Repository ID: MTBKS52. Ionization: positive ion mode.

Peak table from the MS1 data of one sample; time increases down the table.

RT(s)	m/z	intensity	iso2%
723	396.339	2.2e1	-
723	440.365	3.3e1	-
723	167.989	7.1e0	-
724	415.311	2.8e1	-
724	410.346	2.4e1	-
724	143.964	2.2e1	-
724	337.276	9.1e0	-
724	171.994	6.1e0	-
724	172.988	2.0e0	-
725	489.268	1.8e1	-
725	434.261	5.1e0	-
725	620.449	4.1e0	-
725	454.295	3.2e1	-
725	445.321	3.0e1	-
725	115.966	2.6e1	-
725	257.923	2.0e0	-
726	393.327	9.2e0	-
726	109.526	3.0e0	-
726	130.963	1.7e1	-
726	156.988	1.6e1	-
726	101.082	8.2e0	-
726	110.521	6.1e0	-
726	127.961	2.0e0	-
727	151.991	3.0e0	-
727	380.333	3.1e1	-
727	117.967	9.1e0	-
728	140.996	2.5e1	-
728	145.959	1.4e1	-
728	171.983	4.1e0	-
728	115.968	2.8e1	-
728	579.310	2.2e1	-
729	186.957	3.6e1	-
729	128.954	1.8e1	-
729	433.245	1.2e1	-
729	153.983	9.1e0	-
729	107.069	2.0e0	-
729	379.304	2.7e1	-
729	440.371	2.6e1	-
729	445.311	2.1e1	-
729	371.286	2.0e1	-
729	158.009	1.3e1	-
729	402.292	1.2e1	-
729	427.319	4.4e0	-
730	143.961	2.6e1	-
730	184.987	3.5e1	-
730	147.968	4.1e0	-
731	410.350	2.1e1	-
731	396.337	1.9e1	-
731	503.356	5.1e0	-
731	305.263	5.1e0	-
731	512.424	5.1e0	-
731	113.522	5.1e0	-
731	143.005	4.1e0	-
732	112.968	1.1e1	-
732	597.315	8.1e0	-
732	153.986	6.1e0	-
733	357.273	3.5e1	-
733	113.013	1.5e1	-
733	144.987	7.1e0	-
733	166.989	5.1e0	-
733	385.297	3.0e0	-
733	379.311	2.3e1	-
733	153.964	8.2e0	-
733	125.967	8.1e0	-
733	109.522	5.2e0	-
733	306.895	4.1e0	-
734	100.013	1.2e1	-
734	101.504	7.5e0	-
734	114.019	7.1e0	-
734	146.983	4.1e0	-
734	139.028	3.0e0	-
734	122.959	2.0e0	-
734	349.302	1.5e1	-
734	108.965	4.1e0	-
735	165.991	1.7e1	-
735	145.956	1.6e1	-
735	138.983	1.0e1	-
735	187.956	4.1e0	-
736	454.306	3.0e1	-
736	114.013	6.8e0	-
736	284.914	6.1e0	-
736	130.971	1.6e1	-
736	277.176	9.1e0	-
736	327.262	8.1e0	-
736	102.509	5.1e0	-
736	213.890	5.1e0	-
737	101.010	9.1e0	-
737	556.505	4.1e0	-
737	113.967	3.2e1	-
737	140.999	2.4e1	-
737	335.267	1.9e1	-
737	372.293	6.1e0	-
738	117.959	1.0e1	-
738	579.304	1.6e1	-
738	1361.162	3.0e0	-
739	112.965	1.0e1	-
739	185.996	6.1e0	-
739	178.992	7.1e0	-
739	139.029	4.1e0	-
740	143.960	2.5e1	-
